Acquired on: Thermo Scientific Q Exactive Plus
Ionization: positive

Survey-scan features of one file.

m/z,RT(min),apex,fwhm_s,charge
649.8040,11.25,5.2e5,3,-
550.3376,11.25,5.2e5,3,-
571.5301,11.26,2.1e6,3,3
571.3629,11.26,1.2e6,3,3
503.6223,11.26,6.2e5,6,3
568.6926,11.26,5.6e5,3,-
566.0215,11.26,5.0e5,2,3
551.8469,11.26,4.9e5,3,-
601.6897,11.27,4.0e6,3,3
578.8677,11.27,1.9e6,3,-
584.6635,11.27,1.4e6,3,3
596.0144,11.27,1.4e6,3,3
590.3387,11.27,1.2e6,4,3
578.7002,11.27,1.1e6,3,3
531.6377,11.27,1.0e6,4,3
579.2025,11.27,9.6e5,5,-
537.3130,11.27,9.3e5,4,3
525.9619,11.27,6.9e5,3,3
576.0295,11.27,6.3e5,4,-
564.6770,11.27,6.1e5,2,3
567.5165,11.27,6.1e5,3,1
566.5225,11.27,5.0e5,4,-
355.2630,11.29,3.3e6,4,1
542.9880,11.29,2.3e6,4,3
593.7101,11.29,2.0e6,2,-
593.5428,11.29,1.8e6,2,3
586.2052,11.29,1.7e6,3,3
425.3104,11.29,1.3e6,10,-
586.0378,11.29,9.9e5,3,3
424.3054,11.29,8.6e5,3,-
577.3344,11.29,7.6e5,9,-
518.2977,11.29,7.4e5,5,3
590.8723,11.29,6.7e5,2,-
371.2579,11.29,6.5e5,6,-
580.6964,11.29,5.2e5,4,-
616.3650,11.30,3.5e6,3,3
408.3106,11.30,3.4e6,4,1
506.2778,11.30,3.0e6,4,1
557.6638,11.30,2.1e6,5,3
682.3637,11.30,1.8e6,3,1
600.8808,11.30,1.5e6,2,-
610.6898,11.30,1.2e6,3,3
605.0142,11.30,1.1e6,3,3
599.3385,11.30,9.6e5,3,3
551.9885,11.30,8.5e5,5,3
540.6371,11.30,8.4e5,3,3
583.8532,11.30,6.2e5,2,-
579.3514,11.30,5.9e5,3,2
456.3166,11.30,5.4e5,10,-
605.3804,11.30,4.9e5,4,-
631.0405,11.31,3.8e6,4,3
608.2184,11.31,1.5e6,3,3
615.5561,11.31,1.3e6,2,-
614.0146,11.31,1.2e6,3,3
625.3651,11.31,1.2e6,4,3
619.6898,11.31,9.7e5,4,3
608.0503,11.31,8.7e5,3,3
532.9728,11.31,7.1e5,6,3
348.2745,11.31,5.7e5,4,-
595.8729,11.31,5.6e5,3,-
612.7185,11.31,5.6e5,3,-
572.3392,11.33,2.4e6,4,-
623.0610,11.33,1.5e6,3,-
630.2319,11.33,1.3e6,2,-
630.3991,11.33,1.2e6,3,-
573.0080,11.33,1.1e6,3,-
623.2293,11.33,1.0e6,3,-
547.6484,11.33,8.6e5,5,3
561.3236,11.33,8.2e5,4,-
566.9991,11.33,6.4e5,3,-
645.7160,11.34,3.2e6,3,3
426.3217,11.34,2.4e6,3,-
640.0407,11.34,1.1e6,3,3
628.6902,11.34,1.0e6,3,3
634.3652,11.34,1.0e6,3,3
587.6833,11.34,9.7e5,4,-
644.9077,11.34,7.7e5,2,-
621.3605,11.34,7.5e5,8,-
555.4976,11.34,6.7e5,2,-
562.3239,11.34,6.6e5,10,3
645.0747,11.34,6.6e5,3,-
637.4014,11.34,6.5e5,2,-
660.3913,11.35,2.9e6,3,3
654.7164,11.35,1.4e6,3,3
368.2644,11.35,1.1e6,8,1
643.3649,11.35,9.1e5,3,3
649.0408,11.35,9.0e5,3,3
405.2636,11.35,7.5e5,3,-
568.0761,11.35,6.1e5,3,-
567.9335,11.35,5.9e5,3,-
403.1025,11.35,5.4e5,3,-
561.6426,11.35,4.9e5,3,-
675.0671,11.37,2.7e6,4,3
538.3380,11.37,2.1e6,3,1
726.3902,11.37,1.3e6,3,-
669.3913,11.37,9.0e5,3,3
580.6563,11.37,7.8e5,5,-
574.5101,11.37,7.6e5,4,-
580.5120,11.37,7.4e5,2,-
663.7159,11.37,6.7e5,6,3
658.0405,11.37,6.5e5,6,3
351.2379,11.37,6.0e5,8,-
574.3661,11.37,5.9e5,2,-
689.7425,11.38,2.4e6,4,3
576.9994,11.38,9.3e5,5,-
684.0671,11.38,7.8e5,3,3
678.3915,11.38,6.9e5,6,3
586.8015,11.38,6.1e5,3,-
593.3786,11.38,5.4e5,2,-
672.7161,11.38,5.4e5,3,3
704.4175,11.39,2.0e6,3,3
591.6746,11.39,9.4e5,5,3
618.3919,11.39,6.8e5,4,-
698.7421,11.39,6.4e5,3,3
544.0793,11.41,2.2e6,7,-
543.8282,11.41,2.1e6,7,2
719.0930,11.41,1.7e6,4,3
606.3497,11.41,8.6e5,5,3
624.6818,11.41,8.1e5,3,-
489.0470,11.41,8.0e5,3,-
488.7959,11.41,7.6e5,3,2
665.0509,11.41,7.1e5,7,3
693.0670,11.41,6.2e5,3,3
707.7423,11.41,5.8e5,3,3
607.3121,11.42,2.7e6,3,1
555.0860,11.42,2.6e6,6,2
554.8351,11.42,2.4e6,6,2
770.4160,11.42,1.5e6,3,-
733.7681,11.42,1.3e6,4,3
304.1600,11.42,1.2e6,4,2
237.0756,11.42,1.2e6,4,-
499.8024,11.42,1.1e6,3,2
500.0536,11.42,9.3e5,3,-
621.0251,11.42,8.5e5,5,-
542.3162,11.42,7.8e5,6,-
694.4018,11.42,7.5e5,6,3
550.5783,11.42,7.1e5,6,-
679.7264,11.42,7.0e5,7,3
537.8084,11.42,6.7e5,6,-
385.0910,11.42,6.5e5,3,-
713.4173,11.42,5.2e5,4,3
621.6941,11.42,5.1e5,4,-
566.0924,11.43,3.4e6,3,2
565.8414,11.43,3.4e6,3,2
511.0597,11.43,1.4e6,3,2
510.8089,11.43,1.3e6,3,2
572.8421,11.43,1.2e6,6,-
748.4435,11.43,1.2e6,2,3
548.8150,11.43,1.1e6,2,2
549.0660,11.43,1.1e6,6,-
635.7003,11.43,1.1e6,7,3
553.0717,11.43,1.0e6,6,2
557.5793,11.43,9.3e5,6,-
709.0772,11.43,8.7e5,6,3
553.3222,11.43,8.1e5,6,-
573.0933,11.43,7.1e5,6,-
562.0871,11.43,5.8e5,5,-
506.5523,11.43,5.7e5,3,-
728.0924,11.43,5.4e5,3,3
742.7674,11.43,5.0e5,2,-
577.0989,11.44,3.1e6,6,2
588.1055,11.44,3.1e6,6,-
576.8479,11.44,3.0e6,3,2
587.8545,11.44,2.7e6,6,2
249.1850,11.44,2.6e6,6,1
267.1955,11.44,1.9e6,6,1
521.8154,11.44,1.7e6,3,2
522.0662,11.44,1.5e6,3,2
303.2165,11.44,1.2e6,5,-
588.6068,11.44,1.1e6,6,-
564.3292,11.44,1.0e6,6,-
583.8490,11.44,9.4e5,5,-
568.5859,11.44,9.1e5,6,-
575.0850,11.44,8.4e5,5,2
560.0726,11.44,8.4e5,6,2
564.0784,11.44,8.3e5,6,2
568.3342,11.44,8.1e5,6,2
559.8217,11.44,7.9e5,6,-
763.1190,11.44,7.4e5,4,3
650.3752,11.44,7.3e5,8,3
723.7527,11.44,5.3e5,4,3
504.7889,11.44,5.0e5,6,-
509.2964,11.44,4.9e5,6,-
517.8097,11.44,4.9e5,3,2
599.1120,11.46,3.3e6,6,-
598.8611,11.46,2.8e6,6,2
533.0727,11.46,1.9e6,4,-
532.8220,11.46,1.5e6,4,2
814.4419,11.46,1.4e6,3,-
285.2060,11.46,1.3e6,5,-
594.8554,11.46,1.2e6,6,-
590.3481,11.46,1.1e6,3,2
599.6135,11.46,1.1e6,6,-
582.0857,11.46,1.1e6,5,2
586.3422,11.46,9.9e5,6,-
590.5994,11.46,9.6e5,5,-
586.0914,11.46,9.6e5,5,2
539.8226,11.46,9.4e5,6,-
579.5927,11.46,9.2e5,5,-
575.3358,11.46,9.1e5,6,-
581.8342,11.46,9.1e5,5,2
571.0793,11.46,9.1e5,6,1
570.8281,11.46,8.7e5,6,2
528.8162,11.46,8.4e5,3,-
583.5981,11.46,8.4e5,6,2
594.6046,11.46,8.2e5,5,2
520.3030,11.46,7.5e5,3,-
531.3094,11.46,7.4e5,6,-
526.8016,11.46,7.2e5,4,2
579.3410,11.46,6.9e5,6,2
520.0522,11.46,6.8e5,4,2
535.3146,11.46,6.7e5,3,2
527.0529,11.46,6.7e5,6,-
325.1984,11.46,6.6e5,4,-
528.5653,11.46,6.6e5,6,2
516.0463,11.46,6.5e5,6,-
515.7955,11.46,6.0e5,6,2
777.7945,11.46,5.9e5,3,3
531.0587,11.46,5.9e5,6,2
792.4698,11.46,5.8e5,2,3
524.5596,11.46,5.7e5,6,-
524.3087,11.46,5.4e5,4,2
533.5740,11.46,5.2e5,3,-
610.1186,11.47,3.2e6,6,2
621.1251,11.47,3.1e6,6,2
609.8677,11.47,2.8e6,5,2
620.8743,11.47,2.5e6,5,2
597.3484,11.47,1.2e6,5,-
608.3551,11.47,1.1e6,5,-
550.8293,11.47,1.1e6,3,-
605.6107,11.47,9.6e5,4,2
597.0976,11.47,8.8e5,5,2
592.8411,11.47,8.6e5,6,-
603.8469,11.47,8.4e5,5,2
546.5727,11.47,8.3e5,3,-
593.0920,11.47,8.3e5,6,-
616.6181,11.47,8.2e5,5,2
539.5717,11.47,7.7e5,6,2
608.1045,11.47,7.6e5,5,2
601.8559,11.47,7.6e5,5,2
616.8689,11.47,7.5e5,5,2
535.5664,11.47,7.5e5,4,-
544.5804,11.47,7.4e5,6,-
538.0593,11.47,7.4e5,6,-
601.6054,11.47,6.9e5,6,-
542.0655,11.47,6.7e5,6,2
546.3221,11.47,6.5e5,8,2
551.0799,11.47,6.4e5,3,-
514.3035,11.47,5.4e5,4,-
632.1316,11.48,2.6e6,5,2
631.8807,11.48,2.4e6,5,2
561.8363,11.48,9.1e5,6,-
604.0986,11.48,8.9e5,5,2
619.3618,11.48,8.4e5,5,-
615.1052,11.48,7.9e5,4,2
623.6183,11.48,7.4e5,5,-
619.1110,11.48,7.3e5,5,2
612.6120,11.48,7.2e5,5,-
557.3280,11.48,6.9e5,11,2
614.8544,11.48,6.7e5,4,2
536.5679,11.48,6.4e5,3,-
623.3676,11.48,6.1e5,4,2
525.3103,11.48,6.0e5,6,-
612.3606,11.48,6.0e5,4,2
536.3151,11.48,5.9e5,6,2
525.5611,11.48,5.7e5,4,-
438.2517,11.50,2.8e6,3,2
643.1383,11.50,2.4e6,5,-
654.1448,11.50,2.3e6,5,2
653.8938,11.50,2.0e6,4,2
642.8874,11.50,1.8e6,4,2
664.9006,11.50,1.7e6,4,2
429.7385,11.50,1.2e6,3,-
649.8883,11.50,9.1e5,4,-
626.1117,11.50,8.3e5,4,-
625.8608,11.50,8.2e5,3,2
643.6396,11.50,8.2e5,5,-
637.1184,11.50,8.1e5,3,-
547.3236,11.50,8.0e5,4,2
638.8813,11.50,7.9e5,5,-
550.3399,11.50,7.8e5,3,-
572.5918,11.50,7.5e5,6,-
630.3681,11.50,7.2e5,5,-
558.5810,11.50,6.9e5,6,-
636.8673,11.50,6.5e5,3,2
650.1396,11.50,6.2e5,4,-
547.5744,11.50,6.1e5,6,-
630.1180,11.50,6.0e5,5,2
647.8736,11.50,5.9e5,3,-
634.6249,11.50,5.8e5,5,-
641.1244,11.50,5.7e5,4,2
645.6316,11.50,5.4e5,4,-
638.6306,11.50,5.4e5,4,2
645.8824,11.50,5.2e5,3,2
634.8754,11.50,4.9e5,5,-
508.1812,11.51,2.3e6,3,1
676.1579,11.51,2.2e6,4,2
665.1512,11.51,2.2e6,4,-
513.1366,11.51,2.0e6,3,-
491.1547,11.51,2.0e6,3,-
675.9070,11.51,1.5e6,3,2
665.6530,11.51,8.6e5,3,-
569.5877,11.51,7.7e5,6,-
660.8948,11.51,7.6e5,3,-
569.3368,11.51,7.4e5,7,2
580.5940,11.51,7.3e5,5,-
613.6139,11.51,7.0e5,6,-
558.3300,11.51,6.7e5,6,2
648.1249,11.51,6.7e5,3,-
652.3810,11.51,6.2e5,4,-
671.9014,11.51,6.0e5,3,-
635.6267,11.51,5.5e5,5,2
663.3886,11.51,5.1e5,6,-
641.3747,11.51,5.1e5,3,-
672.1519,11.51,5.0e5,3,-
460.2645,11.52,3.2e6,3,2
687.1644,11.52,1.4e6,4,2
698.1706,11.52,1.3e6,4,-
686.9134,11.52,1.2e6,4,2
709.1772,11.52,1.1e6,3,2
697.9198,11.52,9.5e5,3,2
561.9432,11.52,8.3e5,5,-
440.3219,11.52,8.1e5,9,-
570.7484,11.52,7.9e5,4,-
602.6071,11.52,7.3e5,6,2
708.9265,11.52,6.8e5,3,2
591.3519,11.52,6.7e5,10,2
591.6005,11.52,6.4e5,6,-
580.3403,11.52,6.3e5,9,2
646.6329,11.52,6.2e5,5,-
571.3507,11.52,5.9e5,6,-
624.6204,11.52,5.8e5,5,2
579.7542,11.54,1.4e6,5,-
588.7600,11.54,1.2e6,5,-
571.1499,11.54,9.9e5,5,-
579.9549,11.54,9.7e5,5,-
731.1903,11.54,8.8e5,3,-
720.1836,11.54,8.2e5,3,-
535.7281,11.54,7.7e5,4,-
597.7676,11.54,6.4e5,4,-
588.9619,11.54,6.0e5,3,-
613.3627,11.54,6.0e5,7,2
730.9399,11.54,5.5e5,3,2
668.6464,11.54,5.3e5,4,-
657.6397,11.54,5.3e5,4,-
482.2780,11.55,3.1e6,2,2
606.1700,11.55,1.3e6,5,-
597.3654,11.55,1.3e6,5,-
562.1437,11.55,1.1e6,6,-
597.5656,11.55,1.1e6,4,-
544.5334,11.55,9.8e5,3,-
553.3388,11.55,9.5e5,6,-
90.0549,11.55,8.7e5,5,-
605.9693,11.55,8.5e5,4,-
606.3708,11.55,8.2e5,6,-
579.5539,11.55,7.7e5,5,-
597.1642,11.55,7.3e5,4,-
614.7745,11.55,7.1e5,4,-
544.7337,11.55,7.0e5,3,-
553.5391,11.55,6.9e5,5,-
553.1378,11.55,6.9e5,5,-
624.3667,11.55,5.6e5,6,2
606.5727,11.55,5.6e5,4,-
742.1966,11.55,5.3e5,4,-
570.9491,11.56,1.3e6,5,-
588.5595,11.56,1.3e6,4,-
641.5917,11.56,1.1e6,3,-
650.1963,11.56,1.0e6,3,-
632.5857,11.56,1.0e6,4,-
623.7805,11.56,1.0e6,4,-
623.9812,11.56,9.2e5,4,-
615.1760,11.56,9.2e5,5,-
632.7867,11.56,9.1e5,4,-
293.2113,11.56,8.9e5,2,-
562.3454,11.56,8.2e5,5,-
623.5801,11.56,7.0e5,4,-
641.1905,11.56,5.9e5,3,-
632.9891,11.56,5.8e5,3,-
615.3781,11.56,5.3e5,5,-
650.5989,11.56,5.2e5,3,-
504.2910,11.58,2.9e6,3,-
552.2075,11.58,2.2e6,3,-
557.1625,11.58,1.5e6,3,1
495.7777,11.58,1.2e6,2,-
641.3918,11.58,1.0e6,3,-
659.0014,11.58,9.5e5,3,-
659.2022,11.58,8.8e5,3,-
668.0073,11.58,8.5e5,3,-
650.3975,11.58,7.8e5,4,-
685.6173,11.58,7.1e5,2,-
676.6121,11.58,7.1e5,3,-
676.8128,11.58,6.1e5,2,-
685.4186,11.58,6.0e5,3,-
694.2222,11.58,6.0e5,3,-
658.8007,11.58,5.9e5,3,-
624.1834,11.58,5.9e5,4,-
649.9958,11.58,4.9e5,4,-
271.2270,11.59,2.0e6,3,-
253.2165,11.59,1.8e6,4,-
289.2376,11.59,1.1e6,4,-
